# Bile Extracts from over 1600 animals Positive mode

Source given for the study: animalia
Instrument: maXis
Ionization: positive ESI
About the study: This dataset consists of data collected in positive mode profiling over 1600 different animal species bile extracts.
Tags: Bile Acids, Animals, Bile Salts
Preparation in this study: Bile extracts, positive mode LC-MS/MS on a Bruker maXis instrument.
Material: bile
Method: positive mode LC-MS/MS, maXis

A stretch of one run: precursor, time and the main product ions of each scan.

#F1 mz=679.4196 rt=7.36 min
peak_mz | int
109.1097 | 6
184.0758 | 31
249.1668 | 6
289.2266 | 6
298.1343 | 6
349.0646 | 7
349.2144 | 7
350.2071 | 7
351.2205 | 14
352.2351 | 8
369.3262 | 6
370.2403 | 7
375.1852 | 8
375.2301 | 9
376.2296 | 7
386.2999 | 7
391.2054 | 6
401.2003 | 7
661.4494 | 6
677.3713 | 7
677.4842 | 6
679.4125 | 100

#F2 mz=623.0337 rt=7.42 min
peak_mz | int
204.9760 | 5
269.9409 | 8
289.9460 | 10
290.9287 | 6
291.9305 | 6
331.9475 | 16
349.9650 | 6
351.9592 | 10
391.9756 | 5
393.9710 | 23
395.9565 | 6
413.9702 | 12
415.9689 | 17
455.9896 | 20
457.9817 | 9
475.9925 | 21
477.9905 | 42
478.9841 | 6
540.0093 | 100
541.0078 | 13
558.0198 | 34
623.0319 | 83

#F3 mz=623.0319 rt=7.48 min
peak_mz | int
184.0746 | 6
269.9365 | 9
289.9423 | 8
291.9347 | 6
329.9599 | 8
331.9573 | 14
351.9639 | 9
353.9551 | 7
373.9637 | 7
393.9705 | 21
411.9730 | 7
413.9730 | 17
415.9675 | 11
455.9879 | 25
457.9743 | 6
475.9922 | 23
477.9888 | 40
478.9828 | 7
540.0041 | 97
541.0049 | 17
558.0148 | 36
623.0294 | 100

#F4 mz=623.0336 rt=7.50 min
peak_mz | int
184.0735 | 18
287.9471 | 6
289.9421 | 10
331.9523 | 11
333.9463 | 6
349.9683 | 6
351.9546 | 10
353.9624 | 9
393.9707 | 21
413.9710 | 14
415.9165 | 7
415.9703 | 17
416.9691 | 8
455.9849 | 26
457.9796 | 8
475.9945 | 27
477.9865 | 35
478.9816 | 6
540.0074 | 100
541.0090 | 10
558.0153 | 28
623.0336 | 87

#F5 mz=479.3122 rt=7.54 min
peak_mz | int
120.0859 | 12
176.0709 | 4
181.1323 | 5
184.0760 | 10
213.0191 | 9
261.1739 | 5
382.3630 | 5
399.7993 | 4
441.2905 | 6
441.3241 | 11
447.2989 | 6
451.3467 | 4
461.3898 | 4
477.3428 | 15
479.3102 | 100

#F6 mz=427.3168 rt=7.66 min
peak_mz | int
113.0671 | 7
120.0898 | 12
148.1122 | 5
153.1312 | 7
166.0873 | 9
184.8804 | 6
198.1358 | 6
269.0724 | 6
385.2296 | 6
412.2366 | 6
425.2785 | 6
425.2970 | 8
427.3229 | 100

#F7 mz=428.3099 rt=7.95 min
peak_mz | int
96.0958 | 5
120.0881 | 6
120.9653 | 5
123.1180 | 6
135.1130 | 6
179.0887 | 5
245.0647 | 5
267.0877 | 6
428.3039 | 100

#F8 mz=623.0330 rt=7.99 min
peak_mz | int
289.9374 | 9
291.9384 | 6
331.9517 | 13
333.9440 | 8
351.9611 | 9
353.9558 | 8
373.9659 | 7
393.9709 | 34
395.9613 | 6
413.9792 | 21
414.9577 | 7
415.9723 | 19
455.9884 | 30
457.9850 | 10
475.9881 | 26
477.9871 | 41
478.9909 | 6
540.0059 | 100
541.0096 | 9
558.0187 | 32
559.0206 | 7
623.0330 | 99

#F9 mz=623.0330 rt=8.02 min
peak_mz | int
125.9932 | 5
269.9381 | 7
287.9489 | 6
289.9457 | 9
290.9323 | 5
291.9398 | 6
331.9529 | 11
351.9575 | 10
353.9607 | 5
393.9688 | 27
395.9706 | 8
413.9784 | 14
415.9718 | 16
455.9844 | 16
457.9880 | 6
475.9930 | 22
477.9903 | 38
478.9911 | 5
540.0089 | 100
541.0032 | 12
558.0198 | 34
623.0336 | 86

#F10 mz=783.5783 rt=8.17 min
peak_mz | int
146.9847 | 3
184.0752 | 100
185.0744 | 3
301.1332 | 6
391.2800 | 3
393.2971 | 36
394.2935 | 5
413.2657 | 18
414.2695 | 6

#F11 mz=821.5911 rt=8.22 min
peak_mz | int
137.0352 | 6
146.9821 | 9
175.1180 | 6
184.0749 | 100
185.0573 | 9
241.0814 | 9
305.9842 | 9
313.1380 | 7
322.2416 | 8
325.2024 | 6
375.2704 | 6
400.8794 | 6
405.0467 | 6
413.2528 | 6
431.2981 | 6
431.3426 | 6
432.3324 | 7
433.3155 | 7
489.3648 | 6
505.3253 | 7
818.5380 | 7
821.5870 | 26

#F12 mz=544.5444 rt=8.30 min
peak_mz | int
132.9935 | 6
135.0031 | 8
279.3473 | 5
399.3245 | 6
427.3417 | 7
487.3073 | 5
501.4288 | 5
544.5485 | 100

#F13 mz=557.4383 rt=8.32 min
peak_mz | int
256.2493 | 4
262.9204 | 5
437.1690 | 4
441.3554 | 4
557.4363 | 100

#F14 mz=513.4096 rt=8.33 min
peak_mz | int
150.1272 | 2
173.0394 | 2
175.0364 | 3
176.0707 | 3
184.8890 | 4
208.0637 | 3
233.9748 | 3
256.2681 | 3
279.1960 | 3
460.4417 | 2
511.2841 | 4
511.3709 | 2
513.4040 | 100

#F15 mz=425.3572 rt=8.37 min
peak_mz | int
95.0934 | 10
189.0099 | 5
193.1189 | 5
212.1098 | 6
335.2776 | 5
339.6871 | 6
425.3567 | 100

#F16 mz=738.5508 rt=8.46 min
peak_mz | int
125.0051 | 2
133.1088 | 3
140.0772 | 2
184.0728 | 21
185.0756 | 3
203.0418 | 2
234.1143 | 2
262.0687 | 2
263.1290 | 2
284.8008 | 2
369.3617 | 2
380.3189 | 2
385.2758 | 2
431.0160 | 2
484.3338 | 3
531.3499 | 2
558.4675 | 3
655.4040 | 2
663.4597 | 2
689.6525 | 2
735.5363 | 2
738.5538 | 100

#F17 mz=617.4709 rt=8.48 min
peak_mz | int
175.1082 | 17
184.0719 | 15
184.8904 | 26
219.0926 | 24
246.0596 | 20
251.1805 | 15
335.2202 | 25
336.2267 | 25
359.2183 | 31
369.3387 | 15
393.9676 | 15
415.9716 | 27
427.3950 | 16
455.9849 | 23
477.9936 | 46
485.4415 | 15
540.0013 | 56
558.0146 | 28
599.4178 | 17
615.3466 | 15
615.4570 | 28
617.4656 | 100

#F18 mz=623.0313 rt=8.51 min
peak_mz | int
267.9474 | 6
269.9346 | 7
289.9419 | 9
291.9351 | 6
331.9559 | 12
333.9474 | 6
351.9597 | 7
353.9554 | 8
391.9799 | 7
393.9691 | 24
395.9654 | 8
413.9788 | 14
415.9709 | 17
455.9863 | 24
476.0000 | 24
477.9917 | 41
539.9163 | 8
540.0066 | 100
540.9807 | 9
557.9656 | 8
558.0159 | 33
623.0317 | 76

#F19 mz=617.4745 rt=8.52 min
peak_mz | int
149.1424 | 22
153.0479 | 15
184.8906 | 18
190.1727 | 16
219.1661 | 15
264.2681 | 16
287.9479 | 17
309.9602 | 25
335.2246 | 16
373.9677 | 16
393.9723 | 26
415.9504 | 15
447.3813 | 25
455.9868 | 20
477.9341 | 18
477.9977 | 21
539.9775 | 73
540.0267 | 24
558.0237 | 49
614.4330 | 22
615.4794 | 42
617.4764 | 100

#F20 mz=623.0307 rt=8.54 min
peak_mz | int
168.0044 | 5
287.9484 | 7
289.9431 | 10
290.0105 | 6
316.9461 | 6
329.9609 | 7
331.9596 | 15
333.9479 | 8
351.9610 | 13
353.9456 | 8
391.9726 | 7
393.9734 | 32
413.9740 | 19
415.9732 | 18
455.9874 | 25
475.9938 | 23
477.9889 | 40
539.8654 | 6
540.0055 | 89
541.0071 | 19
558.0170 | 39
623.0305 | 100

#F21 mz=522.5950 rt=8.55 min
peak_mz | int
125.0602 | 5
134.9964 | 4
142.0713 | 4
149.1017 | 4
157.1189 | 4
176.0759 | 4
182.8991 | 4
184.0752 | 8
184.8865 | 9
231.0463 | 4
231.1499 | 4
244.0855 | 4
255.0668 | 3
270.3203 | 5
278.2059 | 4
296.3181 | 4
333.2794 | 4
455.2956 | 4
522.5917 | 100

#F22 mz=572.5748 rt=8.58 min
peak_mz | int
109.1076 | 2
184.0767 | 2
184.8893 | 3
301.2177 | 2
341.7992 | 1
514.3221 | 2
570.4026 | 3
570.5719 | 2
572.5773 | 100

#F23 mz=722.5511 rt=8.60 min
peak_mz | int
125.8586 | 2
137.1362 | 2
149.1369 | 2
184.0755 | 27
184.8884 | 2
185.0774 | 2
187.0855 | 2
200.9572 | 2
216.9113 | 1
284.2842 | 1
284.8102 | 2
319.1453 | 1
368.3297 | 1
381.1870 | 1
538.5031 | 2
539.5187 | 1
560.4816 | 2
706.7339 | 1
720.3567 | 1
720.5057 | 2
722.5496 | 100

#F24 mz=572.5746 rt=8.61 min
peak_mz | int
145.1025 | 3
147.1231 | 2
168.0809 | 2
171.0552 | 2
171.0874 | 2
173.1354 | 2
176.0667 | 2
184.8864 | 6
252.8832 | 2
253.1828 | 3
497.3613 | 2
572.5735 | 100

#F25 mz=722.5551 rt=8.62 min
peak_mz | int
125.0033 | 2
149.1243 | 3
184.0744 | 35
185.0760 | 4
203.0542 | 4
203.1528 | 2
285.2993 | 2
323.2254 | 2
337.1478 | 3
403.7504 | 3
405.2078 | 3
441.2134 | 2
458.8139 | 2
533.5123 | 3
540.5250 | 3
719.4047 | 3
720.5969 | 6
722.5491 | 100

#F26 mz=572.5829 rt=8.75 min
peak_mz | int
135.0010 | 8
145.1043 | 7
147.1234 | 7
164.1538 | 5
184.8964 | 9
202.9504 | 6
213.1652 | 6
321.2190 | 5
346.7798 | 5
363.1534 | 7
383.2549 | 7
383.3314 | 25
384.3354 | 6
385.3267 | 5
410.3250 | 7
516.5427 | 10
570.5938 | 44
572.5770 | 100

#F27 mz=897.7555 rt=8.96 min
peak_mz | int
135.1189 | 8
183.1441 | 7
216.9245 | 8
226.9449 | 13
279.2370 | 12
284.8181 | 7
294.9437 | 7
311.9413 | 7
319.2184 | 29
320.2288 | 12
321.2430 | 18
577.4841 | 7
601.5218 | 9
615.4680 | 8
616.4669 | 10
641.5060 | 13
642.4564 | 9
645.4785 | 8
723.5800 | 12
724.6181 | 8
895.7402 | 7
897.7493 | 100

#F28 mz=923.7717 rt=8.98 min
peak_mz | int
216.9186 | 8
220.9449 | 8
226.9541 | 7
238.1965 | 7
303.9844 | 6
319.2226 | 25
320.2127 | 6
321.2429 | 8
325.0078 | 6
363.1027 | 5
378.9250 | 6
407.7849 | 6
617.5226 | 7
639.4940 | 19
640.5043 | 7
641.5164 | 9
642.5290 | 12
643.5211 | 8
669.5073 | 7
921.6251 | 6
922.0101 | 12
923.7642 | 100

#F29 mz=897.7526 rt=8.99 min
peak_mz | int
95.0925 | 5
153.1302 | 5
216.9236 | 6
226.9509 | 7
266.9465 | 5
279.2003 | 5
279.2356 | 5
319.2217 | 29
320.2293 | 8
321.2153 | 9
467.3669 | 5
617.5048 | 7
641.5016 | 8
642.4969 | 5
643.5025 | 6
669.5258 | 5
705.5191 | 6
723.5503 | 7
724.5910 | 6
766.5889 | 5
828.5535 | 7
897.7573 | 100

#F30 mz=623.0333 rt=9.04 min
peak_mz | int
125.9946 | 12
247.9370 | 8
285.9566 | 9
289.9398 | 10
290.9215 | 8
331.9522 | 16
349.9640 | 9
351.9583 | 17
373.9607 | 9
393.9635 | 37
395.9596 | 9
413.9802 | 11
415.9713 | 15
455.9842 | 21
457.9814 | 9
475.9981 | 23
477.9890 | 52
478.9735 | 11
540.0037 | 99
541.0129 | 11
558.0197 | 39
623.0370 | 100
